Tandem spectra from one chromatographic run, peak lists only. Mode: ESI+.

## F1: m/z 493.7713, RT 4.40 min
116.073 100
136.078 69
155.081 63
183.151 49
217.136 69
245.130 48
252.135 53
263.139 44
337.226 58
365.220 79
366.219 42
371.207 32
399.204 50
480.276 50

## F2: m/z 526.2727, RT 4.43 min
114.092 38
155.082 36
217.133 23
226.152 15
229.154 100
230.155 32
236.148 16
245.129 37
277.152 25
286.176 23
305.148 21
383.227 43
399.201 17
402.203 14

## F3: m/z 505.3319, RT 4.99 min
84.082 14
110.073 13
116.071 15
130.999 11
139.084 14
206.072 15
226.160 19
227.098 12
345.205 12
351.179 15
356.440 14
379.059 14
483.548 14
505.334 100

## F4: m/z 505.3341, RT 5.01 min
111.984 8
118.064 8
153.002 8
197.134 10
198.156 8
226.152 9
237.183 9
277.102 8
294.100 9
320.057 9
322.894 8
355.244 8
369.151 8
505.334 100

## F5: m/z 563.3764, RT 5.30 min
131.006 15
134.073 16
149.016 13
175.087 14
185.160 13
247.094 14
254.121 13
264.140 20
297.845 13
314.932 13
435.104 14
457.234 19
469.033 13
563.375 100

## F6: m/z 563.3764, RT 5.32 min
86.098 10
129.105 9
155.074 10
159.113 10
166.984 9
186.010 9
192.086 14
210.035 10
231.115 12
265.143 9
339.781 10
377.072 10
436.438 10
563.375 100

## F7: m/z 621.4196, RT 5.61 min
110.067 11
119.090 14
201.132 11
275.147 12
286.940 11
310.937 11
314.251 14
339.931 16
380.000 11
396.023 13
456.176 11
457.238 14
609.195 12
621.423 100

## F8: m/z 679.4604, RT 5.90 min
86.105 14
115.038 12
116.070 12
131.002 14
151.019 12
210.056 12
217.141 12
270.145 12
369.102 15
420.976 12
450.923 14
490.922 13
668.203 12
679.461 100

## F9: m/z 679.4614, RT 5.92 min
111.075 9
153.063 9
156.103 9
219.144 10
309.121 10
315.151 9
321.008 11
367.244 9
385.168 9
418.455 9
420.238 10
478.992 10
535.164 9
679.459 100

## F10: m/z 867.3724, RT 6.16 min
437.196 5
453.168 100
454.171 32
455.170 12

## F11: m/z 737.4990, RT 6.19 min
151.009 12
166.979 9
298.878 11
346.153 9
437.193 15
437.252 9
438.194 17
443.296 11
482.032 11
530.830 10
659.075 10
714.196 10
735.422 9
737.504 100

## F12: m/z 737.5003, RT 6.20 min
117.092 8
175.095 8
204.978 9
237.913 11
250.150 9
272.125 10
318.150 8
323.255 8
344.159 9
383.706 9
437.191 18
438.192 14
726.983 8
737.501 100

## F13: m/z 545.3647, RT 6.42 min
47.970 9
81.071 9
119.084 8
200.047 9
250.003 8
263.125 8
274.053 8
275.038 12
337.119 9
356.028 8
401.008 8
420.181 8
503.319 12
545.366 100

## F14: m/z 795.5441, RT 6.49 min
107.965 14
135.005 11
136.007 12
149.010 12
251.148 13
357.023 12
384.700 13
387.873 10
505.027 14
664.122 10
672.870 11
694.042 12
793.005 11
795.538 100

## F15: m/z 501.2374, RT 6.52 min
145.028 7
270.047 7
297.104 7
317.145 25
323.152 7
326.146 7
335.154 100
336.160 17
336.197 10
353.164 35
354.166 14
371.186 8
409.191 36
410.197 20

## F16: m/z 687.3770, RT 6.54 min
317.141 9
323.157 6
335.153 30
353.161 14
409.190 100
410.194 18
411.191 9
595.337 7
596.363 6

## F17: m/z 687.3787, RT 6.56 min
317.102 5
317.139 8
335.153 59
336.158 7
337.153 7
353.162 27
354.168 7
409.192 100
410.198 30
411.193 8
413.258 8
427.979 5
595.342 7
685.453 9

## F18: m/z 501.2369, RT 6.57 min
118.078 11
164.927 12
220.166 14
222.055 13
252.852 13
300.841 12
317.147 37
335.153 100
336.157 36
337.163 12
353.164 43
354.162 11
409.190 60
410.191 33

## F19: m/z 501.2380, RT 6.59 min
123.043 14
145.045 19
275.329 14
317.141 35
318.151 32
335.154 100
336.153 14
336.214 17
353.164 67
354.165 19
375.026 15
408.805 17
409.191 98
410.199 20

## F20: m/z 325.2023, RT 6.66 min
82.982 14
107.053 17
111.046 43
153.055 20
155.082 15
158.883 16
161.102 22
163.115 22
165.055 15
184.121 14
191.111 30
209.119 100
221.120 19
237.114 18

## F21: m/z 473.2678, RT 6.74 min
143.107 9
194.999 10
277.255 11
311.961 8
313.269 21
313.319 8
321.136 8
353.264 16
367.880 9
414.786 10
415.224 27
431.465 10
433.232 100
434.237 29

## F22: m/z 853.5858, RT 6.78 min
116.042 17
135.007 17
136.919 13
333.196 12
421.335 14
476.290 14
496.247 14
526.302 16
550.690 16
607.642 16
637.244 13
698.186 15
761.939 19
853.586 100

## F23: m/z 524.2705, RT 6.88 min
85.106 10
86.097 18
98.985 11
104.109 15
131.004 10
167.979 31
184.074 100
324.912 11
372.892 10
387.231 10
452.904 13
463.219 46
464.219 31
524.274 20

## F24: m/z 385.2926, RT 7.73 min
83.094 10
107.089 8
119.088 8
135.018 8
166.070 8
260.114 8
292.931 7
295.174 7
311.298 9
324.327 34
325.333 15
370.129 7
379.713 7
385.293 100

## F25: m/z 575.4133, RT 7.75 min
149.012 9
175.037 8
179.124 9
204.093 13
263.117 8
317.094 9
338.148 10
369.189 9
379.233 9
405.734 11
405.903 10
513.321 10
556.334 10
575.411 100

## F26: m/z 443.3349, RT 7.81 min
105.068 11
136.945 13
145.817 15
146.117 14
148.080 11
149.095 14
210.141 13
259.162 12
277.202 12
330.212 10
353.205 11
361.261 12
376.243 11
443.334 100

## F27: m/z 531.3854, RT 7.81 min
80.952 9
93.069 10
111.119 11
112.988 10
119.090 14
131.002 10
147.005 10
164.984 10
237.147 10
252.160 11
344.864 11
443.347 11
499.298 11
531.386 100

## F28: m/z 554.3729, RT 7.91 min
117.098 13
140.066 11
149.020 14
205.132 12
222.960 13
241.193 13
279.162 15
351.243 15
357.193 14
456.483 13
486.483 12
505.332 14
514.232 11
554.373 100

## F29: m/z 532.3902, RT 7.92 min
99.990 60
101.096 61
108.087 100
117.093 52
119.093 70
164.148 59
164.930 63
171.141 68
175.133 55
248.951 55
259.233 52
293.181 52
343.227 53
452.702 71

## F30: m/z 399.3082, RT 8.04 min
131.000 10
131.093 17
157.088 11
186.947 11
190.091 12
203.901 13
283.266 11
285.106 16
307.264 10
334.183 13
355.199 9
374.352 11
397.233 24
399.309 100

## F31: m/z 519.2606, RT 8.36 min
174.047 7
175.040 8
178.096 11
199.019 7
223.096 8
232.001 8
233.081 8
299.126 9
364.171 8
399.274 7
505.764 7
516.271 8
516.348 8
519.263 100

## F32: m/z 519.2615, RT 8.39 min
175.034 14
177.094 7
193.057 8
195.101 8
261.221 9
307.109 8
349.282 9
363.175 15
364.164 12
404.202 11
478.491 7
516.354 8
517.360 8
519.261 100

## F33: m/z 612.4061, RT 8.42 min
99.084 19
117.092 17
136.074 16
157.123 16
215.148 20
244.166 16
282.141 15
353.250 14
360.260 18
389.268 17
545.361 16
563.376 17
610.341 21
612.409 100

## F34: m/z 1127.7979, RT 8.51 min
457.307 4
465.358 100
465.435 5
466.360 22
467.356 13
679.423 5

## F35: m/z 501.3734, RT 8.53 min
104.062 11
113.093 21
143.091 14
148.090 14
179.089 11
188.860 14
211.100 18
239.055 11
241.079 14
314.805 11
320.869 15
458.327 12
465.354 12
501.374 100

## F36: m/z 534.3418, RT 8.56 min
135.007 12
162.050 10
203.113 10
282.283 11
284.109 11
315.126 11
335.242 12
366.148 9
422.216 29
422.294 13
423.219 13
478.322 10
497.259 13
534.341 100

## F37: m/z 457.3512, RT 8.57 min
109.071 13
109.104 17
125.095 11
145.076 13
159.972 12
170.870 11
261.180 11
293.150 13
324.701 13
329.923 10
343.179 11
389.303 10
455.324 12
457.348 100

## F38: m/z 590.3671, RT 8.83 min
147.930 15
164.969 16
216.139 17
262.141 20
280.156 28
305.156 16
356.178 14
358.204 16
418.226 19
470.332 19
530.344 31
531.346 20
588.421 18
590.368 100

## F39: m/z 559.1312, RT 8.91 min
105.072 13
177.087 12
184.890 20
191.080 17
224.055 14
226.057 13
238.201 12
250.852 13
300.062 12
378.986 13
418.296 12
515.330 13
532.036 15
559.133 100

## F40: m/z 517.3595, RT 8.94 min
162.907 24
163.156 22
236.743 26
244.060 26
247.113 21
276.162 31
303.173 27
344.185 25
404.204 21
405.232 20
406.244 25
456.315 44
515.387 44
517.361 100

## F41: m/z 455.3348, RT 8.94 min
114.094 12
129.098 16
177.095 14
187.113 12
189.019 10
197.128 11
237.205 13
256.281 12
263.127 12
268.172 11
375.173 12
419.318 11
453.325 13
455.335 100

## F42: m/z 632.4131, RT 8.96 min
263.166 9
301.213 19
307.187 9
308.145 13
408.402 9
413.286 8
460.273 10
463.231 12
502.285 8
521.301 12
572.397 14
573.400 14
630.404 16
632.416 100

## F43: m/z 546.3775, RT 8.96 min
94.029 16
107.089 18
120.042 16
121.068 19
173.151 21
176.059 16
208.066 16
322.125 32
434.251 38
475.292 16
489.333 18
490.311 20
543.386 43
546.376 100

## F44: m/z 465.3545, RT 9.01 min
93.119 14
131.088 12
140.068 13
163.034 10
204.096 12
206.029 14
250.144 11
353.222 15
353.245 16
391.164 12
405.302 11
463.260 14
463.375 13
465.353 100

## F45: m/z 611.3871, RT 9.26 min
87.043 17
87.891 24
145.083 26
177.112 20
200.120 20
203.130 25
205.140 18
211.068 20
310.149 18
341.208 18
354.230 20
533.337 22
608.504 19
611.386 100

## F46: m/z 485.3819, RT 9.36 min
167.166 8
176.061 7
177.121 7
242.849 6
260.181 6
263.043 6
282.145 6
325.270 9
390.264 7
414.183 6
448.325 7
460.378 9
479.143 6
485.381 100

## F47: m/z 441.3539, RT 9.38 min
109.100 8
135.006 5
178.980 5
184.888 5
185.896 5
203.997 11
291.083 7
301.174 5
349.779 5
385.233 6
401.070 5
428.661 8
439.362 6
441.353 100

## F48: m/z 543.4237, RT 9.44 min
109.102 15
119.088 13
123.117 15
137.056 13
139.074 13
144.146 15
156.065 34
183.065 19
184.887 21
188.112 13
258.136 34
264.163 13
399.220 16
543.425 100

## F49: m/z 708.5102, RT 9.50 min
184.976 11
468.799 11
495.264 53
496.270 17
551.326 86
552.331 13
553.313 15
607.391 100
607.472 15
608.393 39
609.391 15
663.457 56
664.456 41
665.454 16

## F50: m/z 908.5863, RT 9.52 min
115.078 16
140.075 16
162.079 36
163.074 16
194.996 15
198.859 17
242.284 25
261.205 15
265.246 17
340.290 17
356.066 37
356.113 21
575.505 100
576.512 48

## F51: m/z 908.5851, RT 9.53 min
162.078 27
163.077 27
242.288 17
311.258 14
356.068 15
459.873 12
480.132 11
575.502 100
575.609 13
576.503 11
577.503 24
663.437 17
758.649 12
906.695 11

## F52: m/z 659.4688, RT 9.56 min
99.050 17
201.117 15
211.071 15
279.813 14
368.217 15
383.145 17
391.282 14
439.203 43
495.268 97
496.272 16
551.331 100
551.417 15
607.386 44
659.460 56

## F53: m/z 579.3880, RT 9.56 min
113.098 19
128.958 21
184.887 34
238.109 19
241.051 21
271.237 19
349.650 18
467.273 47
537.312 100
538.315 67
539.321 36
577.104 22
577.370 79
579.389 90

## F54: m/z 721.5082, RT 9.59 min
117.094 12
495.263 12
551.326 32
551.504 14
577.514 30
577.605 14
578.520 28
579.529 25
580.536 15
607.391 36
608.398 13
663.451 28
685.436 100
719.459 13

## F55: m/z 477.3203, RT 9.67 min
125.066 9
153.014 11
153.056 29
173.154 9
188.803 10
207.173 9
236.059 12
311.292 23
323.186 12
365.195 31
365.251 9
437.293 10
474.352 14
477.317 100

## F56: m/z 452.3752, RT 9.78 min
134.097 7
136.113 25
137.113 13
164.105 12
168.106 5
174.125 5
177.073 5
182.116 13
189.012 5
210.112 13
211.117 10
301.140 32
413.265 100
414.267 26

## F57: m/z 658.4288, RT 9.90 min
119.094 15
189.133 21
266.072 14
282.011 16
282.282 15
310.127 19
319.001 15
395.307 16
519.439 31
520.460 19
521.437 15
607.398 16
655.528 20
658.424 100

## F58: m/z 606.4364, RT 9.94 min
177.088 17
217.122 45
235.134 29
258.147 44
276.162 81
277.162 36
294.175 29
322.165 43
336.180 56
364.172 27
434.293 100
435.292 17
603.400 25
606.433 44

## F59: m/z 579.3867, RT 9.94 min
95.090 10
114.083 9
193.084 11
251.132 7
284.811 11
371.157 8
409.174 9
410.192 8
465.242 8
467.265 9
531.431 7
576.414 9
577.372 26
579.387 100

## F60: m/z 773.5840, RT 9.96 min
117.091 15
175.135 16
195.008 12
215.256 12
216.140 11
219.172 14
222.873 11
237.122 11
313.200 11
320.217 11
387.219 11
389.246 15
715.484 12
773.583 100

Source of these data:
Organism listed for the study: Homo sapiens
Acquired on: maXis
Preparation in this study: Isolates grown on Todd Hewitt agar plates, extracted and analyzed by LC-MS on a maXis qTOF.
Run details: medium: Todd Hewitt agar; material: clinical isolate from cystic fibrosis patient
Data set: CF Strains Todd Hewitt Agar
